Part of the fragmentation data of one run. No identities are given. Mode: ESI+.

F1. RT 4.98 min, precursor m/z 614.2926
msms <- data.frame(x = c(197.1025, 198.0931, 210.1295, 225.1020, 226.1078, 227.1157, 239.1194, 241.0972, 253.1346, 255.1113, 256.1167, 257.1267, 271.1392, 273.1267, 283.1072, 284.1112, 297.1210, 299.1377, 300.1249, 301.1183, 327.1317, 365.3216, 383.3303, 401.3424, 427.1511, 559.3652, 577.3760, 614.2927),
  ab = c(3, 4, 3, 7, 3, 5, 3, 12, 5, 28, 3, 4, 6, 4, 15, 5, 5, 100, 10, 15, 10, 6, 21, 8, 4, 6, 3, 7))

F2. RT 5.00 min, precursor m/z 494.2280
msms <- data.frame(x = c(209.0830, 210.0905, 227.1202, 240.0861, 253.1011, 254.0829, 269.0919, 283.1038, 302.1275, 303.1161, 329.1129, 346.1526, 355.1189, 357.1205, 358.1186, 372.1331, 373.1338, 388.1685, 390.1459, 391.1551, 420.1617, 432.1893, 433.1877, 434.1652, 435.1601, 474.2995, 485.2460, 494.2286),
  ab = c(10, 15, 9, 11, 14, 67, 48, 10, 10, 12, 10, 10, 14, 10, 10, 39, 18, 11, 49, 15, 11, 67, 9, 56, 11, 10, 9, 100))

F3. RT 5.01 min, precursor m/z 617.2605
msms <- data.frame(x = c(229.9209, 243.9387, 245.9368, 246.9201, 247.9331, 267.9389, 269.9352, 274.9315, 283.1059, 287.9459, 289.9347, 299.1379, 300.1384, 301.1191, 331.9567, 351.9555, 365.3225, 366.3258, 383.3282, 384.3347, 393.9677, 413.9751, 475.9887, 477.9888, 540.0049, 614.3425, 615.3057, 617.2625),
  ab = c(8, 11, 17, 8, 12, 13, 12, 10, 11, 8, 8, 55, 11, 12, 16, 8, 8, 8, 10, 16, 18, 11, 10, 16, 23, 11, 9, 100))

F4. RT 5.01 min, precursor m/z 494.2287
msms <- data.frame(x = c(188.0729, 196.0581, 223.0929, 225.1001, 236.2382, 240.0834, 254.0802, 255.0807, 268.0839, 269.0920, 298.1089, 299.1158, 326.1281, 329.1231, 345.1187, 346.1484, 354.1227, 372.1351, 373.1418, 374.1168, 390.1474, 391.1487, 432.1926, 433.1915, 434.1683, 435.1730, 436.1721, 494.2286),
  ab = c(5, 10, 4, 7, 6, 6, 45, 4, 5, 13, 9, 6, 5, 6, 8, 8, 5, 38, 14, 4, 33, 12, 31, 15, 45, 22, 5, 100))

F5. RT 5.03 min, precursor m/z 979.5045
msms <- data.frame(x = c(133.0892, 135.0653, 142.0903, 201.1021, 225.1053, 237.1034, 239.0123, 270.1172, 279.1181, 297.1181, 298.1318, 343.1373, 372.1677, 391.2073, 425.2772, 449.1947, 509.2216, 565.2287, 587.1692, 628.7981, 653.6551, 680.3215, 693.3549, 705.3154, 728.3559, 743.2862, 762.2114, 887.4147),
  ab = c(46, 33, 28, 24, 26, 25, 26, 25, 25, 100, 68, 46, 29, 30, 25, 31, 32, 34, 29, 24, 24, 30, 50, 24, 26, 24, 25, 26))

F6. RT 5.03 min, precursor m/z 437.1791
msms <- data.frame(x = c(83.0832, 111.0553, 121.0990, 134.0818, 142.0769, 143.0944, 151.1161, 168.0807, 187.1068, 208.0277, 214.0397, 229.0311, 247.1429, 272.2188, 337.1193, 341.0633, 348.2535, 349.2214, 361.1590, 367.0634, 381.0978, 383.1970, 391.1451, 394.8290, 407.1373, 409.1537, 414.1643, 430.1341),
  ab = c(37, 41, 40, 40, 46, 52, 40, 38, 44, 43, 51, 46, 43, 57, 44, 40, 51, 57, 51, 44, 54, 38, 76, 52, 43, 46, 100, 65))

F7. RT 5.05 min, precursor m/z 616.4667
msms <- data.frame(x = c(161.1344, 175.1344, 201.1642, 212.9142, 225.9287, 227.9268, 229.9197, 244.9248, 245.9364, 247.9303, 253.0944, 299.1411, 311.9509, 331.9554, 351.9439, 365.3157, 383.3356, 384.3370, 393.9719, 401.3338, 402.3414, 413.9716, 455.9828, 540.0129, 578.3748, 613.3397, 614.3410, 616.4705),
  ab = c(16, 17, 15, 18, 19, 17, 22, 15, 38, 19, 19, 27, 25, 35, 18, 22, 51, 44, 32, 24, 24, 19, 20, 17, 26, 100, 25, 23))

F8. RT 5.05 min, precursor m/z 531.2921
msms <- data.frame(x = c(91.0682, 119.0906, 133.0983, 134.0830, 148.0804, 172.1614, 177.1117, 198.1026, 203.1421, 223.1620, 237.9762, 242.1348, 276.1179, 294.1795, 309.2006, 327.1546, 337.1514, 345.2758, 357.2696, 372.1563, 380.6949, 383.1919, 459.1913, 462.3421, 471.1550, 472.2707, 508.1548, 516.3525),
  ab = c(54, 67, 56, 50, 48, 54, 87, 54, 50, 54, 59, 68, 70, 48, 100, 56, 57, 52, 76, 61, 54, 52, 76, 50, 56, 76, 67, 76))

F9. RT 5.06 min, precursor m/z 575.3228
msms <- data.frame(x = c(113.1128, 113.8868, 133.0842, 154.9292, 162.1428, 172.0565, 177.1101, 185.1234, 188.1003, 206.1438, 229.0962, 255.1172, 265.0984, 271.1512, 273.1061, 299.1340, 341.1458, 345.1349, 383.3300, 393.2221, 399.3276, 415.2609, 420.2690, 515.2123, 534.0262, 568.2505, 573.3734, 575.3227),
  ab = c(2, 2, 2, 2, 2, 2, 2, 2, 2, 2, 2, 2, 2, 2, 2, 4, 3, 2, 2, 4, 3, 2, 2, 3, 2, 2, 3, 100))

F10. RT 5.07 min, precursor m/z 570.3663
msms <- data.frame(x = c(89.0581, 133.0902, 159.0831, 178.0997, 201.0903, 213.1630, 227.1463, 271.1690, 289.2171, 294.1370, 298.1917, 299.1430, 315.1911, 327.0176, 359.1716, 359.2256, 392.2854, 403.2592, 455.3681, 491.3202, 535.3281, 538.1132, 553.3517, 554.3390, 559.2937, 567.2946, 567.7806, 568.3134),
  ab = c(73, 25, 23, 23, 14, 14, 19, 41, 15, 16, 18, 21, 25, 20, 17, 50, 17, 27, 15, 33, 100, 19, 17, 17, 18, 24, 32, 29))

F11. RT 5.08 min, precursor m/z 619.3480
msms <- data.frame(x = c(117.0884, 206.9689, 212.9152, 243.9406, 244.9260, 245.9378, 247.9302, 267.9402, 269.9379, 287.9512, 289.9428, 290.9259, 309.9509, 329.9597, 331.9537, 351.9659, 391.9748, 393.9700, 413.9765, 455.9885, 475.9954, 477.9880, 540.0069, 558.0201, 616.3924, 616.4599, 617.4558, 619.3480),
  ab = c(8, 4, 5, 6, 6, 11, 8, 6, 5, 7, 8, 7, 9, 5, 13, 7, 5, 18, 8, 9, 11, 11, 31, 11, 5, 8, 5, 100))

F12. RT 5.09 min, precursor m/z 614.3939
msms <- data.frame(x = c(89.0593, 117.0929, 131.0708, 133.0847, 159.0853, 177.0920, 189.1059, 201.0919, 201.1337, 227.1467, 237.0728, 271.1689, 283.1100, 284.1135, 297.2000, 299.1361, 359.2239, 365.2863, 399.3232, 447.2419, 492.7615, 579.3625, 581.3642, 586.2513, 597.3556, 599.4376, 611.3268, 614.3900),
  ab = c(29, 15, 16, 36, 10, 18, 13, 10, 34, 23, 10, 18, 12, 13, 11, 49, 17, 10, 16, 12, 13, 61, 14, 11, 21, 26, 11, 100))

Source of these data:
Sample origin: Homo sapiens
Mass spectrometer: maXis impact HD
Sample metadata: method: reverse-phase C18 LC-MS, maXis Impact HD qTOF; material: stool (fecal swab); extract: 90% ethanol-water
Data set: American Gut Phase 1 - Metabolomics
Tags: human, stool, fecal, metabolome
